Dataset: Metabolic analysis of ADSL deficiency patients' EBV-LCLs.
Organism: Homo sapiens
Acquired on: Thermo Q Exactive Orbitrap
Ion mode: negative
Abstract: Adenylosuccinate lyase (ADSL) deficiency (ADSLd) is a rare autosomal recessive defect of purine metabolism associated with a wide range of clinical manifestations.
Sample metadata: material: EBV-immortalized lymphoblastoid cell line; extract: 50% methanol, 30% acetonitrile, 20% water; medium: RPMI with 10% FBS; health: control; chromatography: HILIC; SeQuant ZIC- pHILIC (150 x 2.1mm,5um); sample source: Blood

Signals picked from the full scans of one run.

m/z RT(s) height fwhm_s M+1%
98.025 52 3.4e5 41 -
80.917 54 2.5e5 9 -
132.929 55 5.8e4 34 -
80.965 57 2.6e5 37 -
100.041 57 2.5e5 39 -
125.900 57 1.1e5 13 -
102.056 58 5.3e5 11 -
219.186 59 1.1e5 10 -
156.943 59 8.3e4 15 -
222.765 60 8.0e4 63 -
147.030 62 5.4e4 52 -
78.919 63 2.4e5 23 -
103.999 64 5.1e5 14 -
144.975 64 4.8e5 32 -
107.934 64 2.1e5 69 -
89.025 66 5.4e5 10 -
105.936 66 3.8e5 42 -
169.850 66 2.4e5 68 -
194.869 66 8.7e4 67 -
219.144 66 6.1e4 24 -
219.211 67 6.1e4 42 -
92.996 67 5.0e4 9 -
170.997 68 5.1e5 70 -
80.917 68 2.5e5 15 -
156.943 68 6.2e4 10 -
176.817 68 5.7e4 66 -
283.119 69 5.3e4 13 -
244.119 71 5.3e4 10 -
143.916 72 3.0e5 9 -
167.852 72 1.9e5 68 -
134.895 72 1.3e5 18 -
219.167 72 1.2e5 24 -
328.156 72 6.5e4 8 -
281.140 72 5.9e4 6 -
239.093 72 5.2e4 8 -
814.563 73 4.2e5 9 44
810.531 73 3.5e5 9 35
125.900 73 2.2e5 25 -
821.534 73 2.0e5 8 53
771.520 73 1.9e5 10 -
795.520 73 1.2e5 9 55
808.515 73 1.1e5 6 -
842.593 73 8.2e4 9 -
758.500 73 7.9e4 8 -
845.536 73 6.0e4 9 -
760.515 74 6.8e5 9 34
812.547 74 6.5e5 9 45
489.278 74 4.4e5 8 31
666.061 74 3.4e5 8 52
465.305 74 3.0e5 8 33
859.535 74 2.7e5 9 56
273.127 74 2.2e5 9 -
745.505 74 2.0e5 9 -
535.284 74 2.0e5 7 -
797.536 74 1.9e5 10 49
819.520 74 1.9e5 9 -
799.551 74 1.8e5 11 66
823.550 74 1.5e5 11 79
393.769 74 1.5e5 10 -
719.489 74 1.3e5 8 -
833.520 74 1.2e5 11 -
832.515 74 1.1e5 10 -
873.553 74 9.6e4 10 -
871.538 74 9.5e4 9 -
463.266 74 8.8e4 4 -
98.399 74 7.8e4 5 -
98.397 74 7.0e4 8 -
897.551 74 6.9e4 6 -
219.140 74 5.4e4 27 -
861.552 76 6.1e5 9 54
469.284 76 2.9e5 10 -
857.520 76 2.4e5 11 61
387.185 76 2.1e5 10 -
401.201 76 1.8e5 7 -
265.161 76 1.7e5 11 -
513.310 76 1.5e5 12 -
881.521 76 1.3e5 7 -
349.242 76 1.2e5 9 -
529.306 76 1.2e5 7 -
365.237 76 9.7e4 6 -
417.211 76 9.5e4 9 -
353.216 76 8.5e4 6 -
776.560 77 6.3e5 15 42
764.523 77 5.9e5 15 52
772.530 77 5.8e5 16 -
425.259 77 5.4e5 11 25
441.253 77 3.8e5 12 31
421.227 77 3.1e5 9 32
305.216 77 3.1e5 10 -
714.509 77 2.0e5 19 43
740.526 77 2.0e5 16 -
319.232 77 1.9e5 10 -
752.558 77 1.6e5 23 -
720.497 77 1.3e5 19 -
726.545 77 1.3e5 20 -
802.565 77 1.2e5 9 -
801.569 77 1.2e5 20 -
291.200 78 4.9e5 10 17
762.509 78 4.1e5 12 46
321.221 78 2.8e5 11 21
269.249 78 2.5e5 14 -
96.959 78 2.4e5 8 -
219.171 78 2.1e5 9 -
534.490 78 2.1e5 12 -
279.162 78 1.9e5 16 -
79.956 78 1.8e5 9 -
485.279 78 1.8e5 12 -
738.509 78 1.6e5 15 54
327.233 78 1.6e5 18 -
373.170 78 1.4e5 10 -
688.493 78 1.3e5 18 -
307.265 78 1.2e5 18 -
96.960 78 1.1e5 6 -
388.253 78 1.1e5 8 -
307.158 78 1.0e5 10 -
329.249 78 9.7e4 36 -
850.564 78 9.6e4 11 -
369.302 78 9.5e4 9 -
645.451 78 8.7e4 21 -
235.134 78 8.4e4 20 -
508.474 78 8.4e4 12 -
644.600 78 7.2e4 9 -
536.505 79 5.1e5 14 43
868.573 79 4.4e5 20 53
768.557 79 4.4e5 16 46
834.587 79 3.1e5 21 41
313.079 79 2.6e5 14 -
896.604 79 2.5e5 16 45
327.149 79 2.3e5 9 -
673.483 79 2.3e5 24 45
807.561 79 1.8e5 23 -
806.593 79 1.4e5 21 35
830.593 79 1.4e5 16 -
355.322 79 1.3e5 11 -
333.208 79 1.2e5 12 -
267.233 79 1.2e5 17 -
699.499 79 1.1e5 17 -
854.593 79 1.1e5 15 -
390.269 79 8.1e4 8 -
828.578 79 7.9e4 14 -
397.333 79 7.6e4 9 -
95.951 79 7.2e4 8 -
716.525 81 7.0e5 24 48
744.556 81 6.8e5 25 53
844.572 81 5.4e5 23 49
870.588 81 4.9e5 23 54
241.217 81 4.5e5 11 -
872.604 81 4.5e5 21 50
842.557 81 3.3e5 19 59
894.589 81 3.2e5 16 45
866.557 81 2.9e5 19 53
700.530 81 2.5e5 25 40
269.212 81 2.2e5 10 -
279.233 81 2.1e5 16 -
279.128 81 1.6e5 5 -
816.541 81 1.4e5 20 59
898.619 81 1.4e5 17 -
668.433 81 1.2e5 9 -
780.541 81 1.1e5 20 -
730.540 81 1.0e5 21 -
91.179 81 7.4e4 15 -
640.402 82 5.5e5 9 34
209.085 82 4.4e5 7 -
185.082 82 3.8e5 26 -
253.218 82 3.4e5 20 20
271.228 82 3.2e5 11 -
804.578 82 2.6e5 23 57
874.618 82 2.6e5 24 51
248.080 82 2.6e5 11 -
832.572 82 2.2e5 19 49
297.244 82 2.1e5 12 -
299.259 82 2.1e5 14 -
892.573 82 2.1e5 14 48
311.100 82 1.9e5 11 -
698.559 82 1.8e5 11 45
243.124 82 1.8e5 25 -
251.096 82 1.5e5 7 -
860.605 82 1.4e5 21 -
852.578 82 1.1e5 19 -
295.228 82 1.1e5 9 -
873.673 82 9.9e4 26 -
371.066 82 7.3e4 7 -
285.207 82 6.6e4 7 -
312.255 82 6.0e4 6 -
236.105 83 2.1e5 9 -
213.186 83 2.0e5 15 -
221.155 83 1.8e5 12 -
256.192 83 1.7e5 10 -
207.139 83 1.5e5 16 -
241.145 83 1.5e5 11 -
315.254 83 9.4e4 9 -
524.300 83 7.1e4 9 -
756.556 83 7.1e4 11 -
795.560 84 3.8e5 23 22
599.321 84 2.2e5 11 25
223.028 84 1.9e5 21 -
823.584 84 1.9e5 21 -
269.140 84 1.8e5 20 -
388.156 84 1.8e5 11 -
736.531 84 1.4e5 21 -
